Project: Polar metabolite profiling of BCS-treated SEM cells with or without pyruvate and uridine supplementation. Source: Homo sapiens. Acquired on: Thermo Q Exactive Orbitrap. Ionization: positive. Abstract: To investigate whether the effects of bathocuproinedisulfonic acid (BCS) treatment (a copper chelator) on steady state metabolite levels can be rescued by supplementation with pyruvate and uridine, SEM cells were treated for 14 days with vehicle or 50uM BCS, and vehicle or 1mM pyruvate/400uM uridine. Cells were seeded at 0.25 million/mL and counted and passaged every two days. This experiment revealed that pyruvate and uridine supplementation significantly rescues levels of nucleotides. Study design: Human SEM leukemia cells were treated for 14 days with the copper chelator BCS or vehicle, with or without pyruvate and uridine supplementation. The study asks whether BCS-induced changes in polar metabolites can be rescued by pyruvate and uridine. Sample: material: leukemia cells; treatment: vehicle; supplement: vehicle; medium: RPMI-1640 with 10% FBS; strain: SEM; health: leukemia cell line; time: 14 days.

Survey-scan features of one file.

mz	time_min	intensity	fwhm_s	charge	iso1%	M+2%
786.591	5.80	7.7e4	32	-	-	-
339.034	5.80	7.4e4	28	-	-	-
818.922	5.80	6.3e4	18	-	-	-
136.075	5.80	5.9e4	32	-	-	-
201.052	5.80	5.8e4	6	-	-	-
496.937	5.80	5.6e4	13	-	-	-
722.503	5.80	5.6e4	10	-	-	-
197.044	5.80	5.5e4	6	-	-	-
681.474	5.80	5.5e4	44	-	-	-
132.061	5.80	5.4e4	16	-	-	-
76.075	5.80	5.3e4	12	-	-	-
138.091	5.80	4.7e4	26	-	-	-
216.086	5.80	3.8e4	13	-	-	-
335.014	5.83	5.7e5	19	-	-	-
215.054	5.83	3.8e5	15	-	-	-
128.058	5.83	2.4e5	12	-	-	-
287.086	5.83	2.4e5	18	-	-	-
275.087	5.83	1.3e5	32	-	-	-
340.028	5.83	6.8e4	27	-	-	-
337.009	5.83	6.4e4	15	-	-	-
267.091	5.83	5.6e4	19	-	-	-
202.143	5.83	5.2e4	10	-	-	-
142.049	5.83	5.2e4	18	-	-	-
147.087	5.83	4.7e4	16	-	-	-
365.204	5.83	4.5e4	13	-	-	-
432.277	5.83	4.4e4	12	-	-	-
94.065	5.83	4.3e4	40	-	-	-
241.059	5.83	4.3e4	7	-	-	-
189.086	5.83	4.1e4	19	-	-	-
746.562	5.83	4.1e4	12	-	-	-
239.138	5.85	5.6e5	67	1	14	-
760.575	5.85	1.6e5	34	1	45	28
123.013	5.85	6.0e4	26	-	-	-
227.138	5.85	5.7e4	43	-	-	-
252.049	5.85	5.0e4	43	-	-	-
311.184	5.85	4.2e4	10	-	-	-
250.987	5.88	2.0e5	70	-	-	-
691.988	5.88	1.0e5	12	-	-	-
532.438	5.88	1.0e5	67	-	-	-
252.086	5.88	8.5e4	15	-	-	-
118.050	5.88	6.5e4	27	-	-	-
732.548	5.88	4.9e4	7	-	-	-
267.195	5.88	4.4e4	62	-	-	-
531.406	5.88	4.4e4	6	-	-	-
130.061	5.90	3.2e5	25	-	-	-
130.086	5.90	2.3e5	21	-	-	-
173.055	5.90	1.8e5	31	-	-	-
189.050	5.90	1.7e5	15	-	-	-
663.449	5.90	1.6e5	65	-	-	-
207.061	5.90	1.5e5	18	-	-	-
106.086	5.90	1.4e5	18	-	-	-
321.014	5.90	1.4e5	19	-	-	-
404.979	5.90	1.1e5	18	-	-	-
313.174	5.90	7.5e4	31	-	-	-
459.068	5.90	6.9e4	25	-	-	-
421.958	5.90	6.6e4	13	-	-	-
400.240	5.90	6.4e4	64	-	-	-
123.100	5.90	5.8e4	29	-	-	-
830.897	5.90	5.6e4	45	-	-	-
123.040	5.90	4.9e4	35	-	-	-
103.955	5.90	4.7e4	25	-	-	-
137.096	5.90	4.4e4	49	-	-	-
388.252	5.90	4.3e4	18	-	-	-
391.001	5.90	4.3e4	12	-	-	-
71.085	5.90	4.0e4	31	-	-	-
147.080	5.90	3.9e4	15	-	-	-
216.195	5.90	3.9e4	10	-	-	-
266.087	5.92	5.1e5	21	-	-	-
284.098	5.92	3.1e5	21	-	-	-
283.037	5.92	2.4e5	44	-	-	-
118.080	5.92	1.5e5	16	-	-	-
293.040	5.92	1.2e5	22	-	-	-
188.055	5.92	1.2e5	27	-	-	-
242.086	5.92	9.2e4	22	-	-	-
383.215	5.92	6.6e4	16	-	-	-
696.943	5.92	6.0e4	13	-	-	-
276.194	5.92	5.8e4	62	-	-	-
151.111	5.92	5.5e4	75	-	-	-
392.010	5.92	5.5e4	13	-	-	-
502.242	5.92	5.1e4	16	-	-	-
338.017	5.92	5.1e4	49	-	-	-
703.567	5.92	5.1e4	12	-	-	-
227.102	5.92	4.8e4	32	-	-	-
285.205	5.92	4.6e4	15	-	-	-
180.101	5.92	4.5e4	100	-	-	-
179.063	5.92	4.0e4	25	-	-	-
445.175	5.92	3.8e4	16	-	-	-
263.075	5.95	4.7e5	19	1	13	-
206.065	5.95	3.2e5	24	-	-	-
296.130	5.95	2.8e5	82	-	-	-
245.065	5.95	1.5e5	24	-	-	-
732.997	5.95	1.4e5	27	1	38	-
150.127	5.95	1.2e5	25	-	-	-
837.906	5.95	8.3e4	35	1	74	-
346.147	5.95	6.8e4	32	-	-	-
312.113	5.95	6.8e4	55	-	-	-
198.185	5.95	6.7e4	62	-	-	-
118.122	5.95	6.5e4	6	-	-	-
151.008	5.95	5.8e4	22	-	-	-
158.081	5.95	5.4e4	36	-	-	-
344.205	5.95	4.6e4	18	-	-	-
283.174	5.95	4.3e4	13	-	-	-
394.350	5.95	4.1e4	15	-	-	-
211.132	5.95	3.8e4	9	-	-	-
127.072	5.97	5.5e5	15	-	-	-
224.076	5.97	2.9e5	24	-	-	-
630.043	5.97	2.4e5	41	1	34	-
247.041	5.97	1.7e5	16	-	-	-
269.210	5.97	9.3e4	58	-	-	-
147.091	5.97	8.3e4	41	-	-	-
229.042	5.97	7.5e4	19	-	-	-
164.143	5.97	7.1e4	32	-	-	-
208.169	5.97	6.9e4	24	-	-	-
96.044	5.97	5.7e4	64	-	-	-
336.324	5.97	5.5e4	58	-	-	-
188.128	5.97	5.4e4	97	-	-	-
85.028	5.97	5.3e4	28	-	-	-
328.108	5.97	5.1e4	48	-	-	-
185.117	5.97	5.0e4	18	-	-	-
354.334	5.97	5.0e4	66	-	-	-
272.185	5.97	4.8e4	56	-	-	-
201.051	5.97	4.6e4	6	-	-	-
75.055	5.97	4.3e4	15	-	-	-
114.055	5.97	4.1e4	7	-	-	-
611.178	5.97	4.0e4	10	-	-	-
410.071	6.00	1.7e5	19	-	-	-
338.154	6.00	1.3e5	12	-	-	-
118.051	6.00	1.3e5	13	-	-	-
172.152	6.00	1.2e5	216	-	-	-
647.453	6.00	9.7e4	58	-	-	-
345.171	6.00	8.7e4	12	-	-	-
189.039	6.00	8.6e4	19	-	-	-
214.180	6.00	7.9e4	65	-	-	-
514.045	6.00	5.8e4	21	-	-	-
794.539	6.00	5.6e4	15	-	-	-
184.112	6.00	5.6e4	43	-	-	-
149.063	6.00	5.1e4	10	-	-	-
283.189	6.00	4.7e4	22	-	-	-
244.153	6.00	4.6e4	15	-	-	-
152.128	6.00	4.1e4	15	-	-	-
247.166	6.02	3.8e5	84	1	13	-
136.021	6.02	1.6e5	220	-	-	-
173.128	6.02	1.0e5	13	-	-	-
178.159	6.02	9.3e4	25	-	-	-
394.168	6.02	9.1e4	13	-	-	-
400.252	6.02	6.9e4	61	-	-	-
193.133	6.02	5.9e4	81	-	-	-
207.159	6.02	5.4e4	151	-	-	-
210.112	6.02	5.3e4	16	-	-	-
152.070	6.02	5.3e4	37	-	-	-
174.112	6.02	5.2e4	84	-	-	-
434.332	6.02	4.9e4	154	-	-	-
240.152	6.02	4.3e4	33	-	-	-
162.076	6.05	4.4e5	19	-	-	-
231.097	6.05	2.7e5	24	-	-	-
280.135	6.05	2.6e5	84	1	17	-
320.076	6.05	2.3e5	28	-	-	-
72.044	6.05	2.0e5	38	-	-	-
139.114	6.05	1.9e5	19	-	-	-
131.081	6.05	1.6e5	30	-	-	-
219.056	6.05	1.0e5	35	-	-	-
139.162	6.05	9.7e4	16	-	-	-
139.111	6.05	9.4e4	15	-	-	-
190.049	6.05	9.2e4	24	-	-	-
211.169	6.05	9.2e4	49	-	-	-
227.183	6.05	8.9e4	71	-	-	-
505.111	6.05	8.4e4	10	-	-	-
391.042	6.05	8.4e4	19	-	-	-
228.122	6.05	8.3e4	32	-	-	-
180.145	6.05	8.2e4	15	-	-	-
215.066	6.05	8.1e4	44	-	-	-
79.021	6.05	7.3e4	55	-	-	-
193.158	6.05	7.0e4	50	-	-	-
782.952	6.05	6.7e4	10	-	-	-
200.128	6.05	6.6e4	78	-	-	-
154.086	6.05	6.5e4	67	-	-	-
395.997	6.05	6.3e4	16	-	-	-
247.087	6.05	6.3e4	44	-	-	-
115.075	6.05	6.2e4	38	-	-	-
203.062	6.05	6.1e4	53	-	-	-
113.071	6.05	5.8e4	40	-	-	-
233.174	6.05	5.2e4	22	-	-	-
537.165	6.05	5.1e4	44	-	-	-
384.293	6.05	5.1e4	41	-	-	-
200.037	6.05	4.8e4	130	-	-	-
116.107	6.05	4.8e4	21	-	-	-
141.091	6.05	4.7e4	9	-	-	-
177.054	6.05	4.5e4	18	-	-	-
126.091	6.05	4.4e4	30	-	-	-
176.139	6.07	5.5e5	15	1	9	-
210.060	6.07	2.2e5	31	-	-	-
460.201	6.07	1.4e5	59	-	-	-
261.155	6.07	1.3e5	19	-	-	-
338.087	6.07	1.3e5	21	-	-	-
363.170	6.07	1.2e5	21	-	-	-
356.153	6.07	1.1e5	13	-	-	-
268.172	6.07	1.0e5	18	-	-	-
168.089	6.07	9.3e4	16	-	-	-
198.148	6.07	9.2e4	22	-	-	-
137.112	6.07	8.2e4	12	-	-	-
156.029	6.07	8.1e4	19	-	-	-
433.037	6.07	8.0e4	19	-	-	-
358.366	6.07	7.7e4	65	-	-	-
186.112	6.07	6.1e4	71	-	-	-
482.402	6.07	5.7e4	68	-	-	-
270.102	6.07	5.7e4	55	-	-	-
198.112	6.07	5.6e4	39	-	-	-
253.154	6.07	5.2e4	55	-	-	-
87.093	6.07	5.0e4	12	-	-	-
512.126	6.07	4.9e4	7	-	-	-
94.065	6.07	4.7e4	15	-	-	-
270.315	6.07	4.0e4	15	-	-	-
145.985	6.07	3.8e4	15	-	-	-
244.190	6.10	3.6e5	76	1	17	-
134.117	6.10	2.4e5	27	-	-	-
836.904	6.10	1.9e5	40	-	-	-
138.122	6.10	1.8e5	15	-	-	-
323.143	6.10	1.8e5	13	-	-	-
370.231	6.10	1.6e5	21	-	-	-
415.026	6.10	1.6e5	16	-	-	-
172.133	6.10	1.6e5	79	-	-	-
196.060	6.10	1.2e5	16	-	-	-
377.248	6.10	1.0e5	18	-	-	-
155.106	6.10	9.1e4	34	-	-	-
517.419	6.10	8.2e4	22	-	-	-
304.148	6.10	7.4e4	10	-	-	-
512.103	6.10	7.1e4	12	-	-	-
319.080	6.10	6.8e4	12	-	-	-
230.174	6.10	6.2e4	43	-	-	-
311.166	6.10	6.0e4	13	-	-	-
276.070	6.10	5.6e4	21	-	-	-
293.195	6.10	5.5e4	18	-	-	-
175.148	6.10	5.4e4	37	-	-	-
366.064	6.10	5.0e4	12	-	-	-
156.138	6.10	4.8e4	54	-	-	-
365.204	6.10	4.4e4	36	-	-	-
146.980	6.12	2.9e5	94	-	-	-
132.096	6.12	2.7e5	12	-	-	-
91.107	6.12	2.0e5	16	-	-	-
90.066	6.12	1.3e5	13	-	-	-
229.198	6.12	1.3e5	68	-	-	-
80.049	6.12	1.1e5	25	-	-	-
294.081	6.12	1.0e5	25	-	-	-
172.096	6.12	1.0e5	41	-	-	-
74.086	6.12	1.0e5	15	-	-	-
124.039	6.12	9.3e4	129	-	-	-
196.126	6.12	7.2e4	70	-	-	-
165.113	6.12	6.2e4	53	-	-	-
228.231	6.12	5.9e4	52	-	-	-
207.123	6.12	5.8e4	21	-	-	-
300.063	6.12	5.3e4	35	-	-	-
339.137	6.12	4.6e4	10	-	-	-
180.086	6.12	4.5e4	9	-	-	-
132.097	6.15	2.1e5	10	-	-	-
155.054	6.15	1.2e5	13	-	-	-
200.164	6.15	9.9e4	32	-	-	-
302.066	6.15	6.1e4	19	-	-	-
493.074	6.15	5.9e4	19	-	-	-
270.115	6.15	5.7e4	24	-	-	-
432.277	6.15	5.0e4	10	-	-	-
230.139	6.15	4.7e4	28	-	-	-
154.049	6.15	4.2e4	9	-	-	-
461.204	6.15	4.1e4	12	-	-	-
297.241	6.15	4.1e4	18	-	-	-
172.116	6.17	1.7e5	81	-	-	-
157.169	6.17	1.6e5	37	-	-	-
428.081	6.17	9.8e4	16	-	-	-
83.085	6.17	7.0e4	37	-	-	-
132.109	6.17	6.0e4	12	-	-	-
383.215	6.17	4.8e4	51	-	-	-
195.137	6.17	4.5e4	30	-	-	-
216.122	6.17	4.0e4	25	-	-	-
233.076	6.19	5.4e5	66	-	-	-
90.055	6.19	2.9e5	31	-	-	-
132.097	6.19	1.5e5	6	-	-	-
194.084	6.19	1.3e5	43	-	-	-
139.114	6.19	1.3e5	4	-	-	-
181.122	6.19	5.6e4	29	-	-	-
222.112	6.19	5.4e4	87	-	-	-
343.293	6.19	4.8e4	10	-	-	-
213.086	6.19	4.6e4	22	-	-	-
294.115	6.19	4.4e4	47	-	-	-
280.161	6.19	4.3e4	88	-	-	-
696.944	6.19	4.1e4	9	-	-	-
150.112	6.19	4.1e4	18	-	-	-
516.036	6.22	1.7e5	27	-	-	-
185.164	6.22	9.8e4	40	-	-	-
393.288	6.22	6.6e4	205	-	-	-
319.092	6.22	4.6e4	24	-	-	-
103.052	6.22	4.4e4	31	-	-	-
87.104	6.22	4.0e4	15	-	-	-
342.058	6.24	8.8e4	24	-	-	-
337.103	6.24	7.7e4	34	-	-	-
283.189	6.24	5.3e4	25	-	-	-
159.112	6.24	4.4e4	9	-	-	-
388.252	6.24	4.3e4	62	-	-	-
71.085	6.24	4.0e4	16	-	-	-
145.072	6.27	5.2e4	13	-	-	-
151.055	6.29	5.9e4	18	-	-	-
239.085	6.29	5.5e4	16	-	-	-
75.055	6.29	4.7e4	9	-	-	-
167.033	6.29	4.5e4	10	-	-	-
233.914	6.29	4.3e4	15	-	-	-
294.205	6.29	3.9e4	22	-	-	-
502.242	6.29	3.9e4	16	-	-	-
138.076	6.32	3.6e5	30	-	-	-
160.017	6.32	2.6e5	21	-	-	-
216.086	6.32	1.0e5	18	-	-	-
132.080	6.32	9.7e4	18	-	-	-
114.055	6.32	5.2e4	12	-	-	-
162.112	6.32	4.2e4	19	-	-	-
118.065	6.34	1.5e5	18	-	-	-
221.112	6.34	6.6e4	28	-	-	-
170.060	6.34	6.2e4	18	-	-	-
157.064	6.34	6.1e4	16	-	-	-
237.195	6.34	5.6e4	49	-	-	-
156.019	6.34	5.3e4	19	-	-	-
122.069	6.34	5.1e4	27	-	-	-
838.901	6.34	4.4e4	9	-	-	-
203.102	6.37	5.5e5	31	1	10	6
143.081	6.37	2.4e5	30	-	-	-
156.077	6.37	1.4e5	22	-	-	-
396.964	6.37	4.9e4	37	-	-	-
533.441	6.37	4.2e4	21	-	-	-
227.078	6.37	4.2e4	13	-	-	-
438.376	6.37	4.0e4	62	-	-	-
248.169	6.37	4.0e4	48	-	-	-
137.045	6.39	4.1e5	19	-	-	-
146.060	6.39	2.6e5	18	-	-	-
157.071	6.39	2.2e5	21	-	-	-
156.078	6.39	1.7e5	21	-	-	-
159.091	6.39	1.6e5	19	-	-	-
144.080	6.39	1.3e5	18	-	-	-
274.273	6.39	8.2e4	81	-	-	-
108.060	6.39	7.2e4	18	-	-	-
156.080	6.39	6.0e4	10	-	-	-
145.985	6.39	4.4e4	53	-	-	-
134.031	6.39	4.1e4	19	-	-	-
143.072	6.39	4.0e4	15	-	-	-
140.044	6.42	4.1e5	21	-	-	-
155.075	6.42	2.1e5	18	-	-	-
722.503	6.42	6.6e4	85	-	-	-
782.951	6.42	5.6e4	30	-	-	-
91.039	6.42	5.5e4	19	-	-	-
77.027	6.42	5.4e4	16	-	-	-
184.108	6.42	5.4e4	44	-	-	-
227.211	6.42	5.0e4	35	-	-	-
648.457	6.42	4.8e4	33	-	-	-
611.178	6.42	4.1e4	47	-	-	-
124.023	6.42	3.8e4	16	-	-	-
151.057	6.44	8.5e4	15	-	-	-
157.078	6.44	8.4e4	22	-	-	-
172.067	6.44	8.1e4	19	-	-	-
130.065	6.44	5.8e4	15	-	-	-
140.052	6.44	5.2e4	16	-	-	-
820.909	6.44	4.5e4	37	-	-	-
283.174	6.44	4.3e4	45	-	-	-
188.061	6.44	3.9e4	12	-	-	-
169.122	6.44	3.7e4	48	-	-	-
119.081	6.47	2.9e5	37	-	-	-
204.086	6.47	1.6e5	28	-	-	-
107.065	6.47	1.6e5	19	-	-	-
158.076	6.47	1.3e5	16	-	-	-
186.076	6.47	1.1e5	25	-	-	-
221.091	6.47	1.1e5	49	-	-	-
772.962	6.47	9.9e4	32	1	35	-
111.059	6.47	6.5e4	22	-	-	-
208.169	6.47	5.3e4	31	-	-	-
394.201	6.47	4.5e4	18	-	-	-
308.068	6.47	3.8e4	48	-	-	-
222.097	6.49	2.0e5	19	-	-	-
804.936	6.49	1.6e5	37	1	38	23
150.052	6.49	6.2e4	15	-	-	-
403.302	6.49	4.8e4	53	-	-	-
87.104	6.49	4.0e4	17	-	-	-
178.086	6.52	5.2e4	12	-	-	-
101.071	6.52	4.0e4	50	-	-	-
235.168	6.52	3.7e4	53	-	-	-
232.081	6.54	1.1e5	36	-	-	-
308.116	6.54	3.8e4	12	-	-	-
253.179	6.54	3.8e4	54	-	-	-
141.066	6.57	1.5e5	16	-	-	-
156.082	6.57	4.5e4	15	-	-	-
118.122	6.59	1.6e5	17	-	-	-
159.076	6.59	1.1e5	19	-	-	-
214.070	6.59	1.0e5	30	-	-	-
282.119	6.59	9.4e4	14	-	-	-
384.293	6.59	4.0e4	41	-	-	-
178.122	6.62	4.1e5	32	1	12	-
388.985	6.62	7.5e4	36	-	-	-
391.001	6.62	5.8e4	35	-	-	-
250.050	6.64	1.4e5	79	-	-	-
202.016	6.64	5.6e4	59	-	-	-
424.943	6.64	4.9e4	36	-	-	-
103.955	6.64	4.7e4	59	-	-	-
115.075	6.64	4.0e4	53	-	-	-
90.091	6.67	3.1e5	15	-	-	-
170.117	6.67	9.3e4	67	-	-	-
124.024	6.69	8.0e4	20	-	-	-
359.011	6.72	2.1e5	44	1	15	-
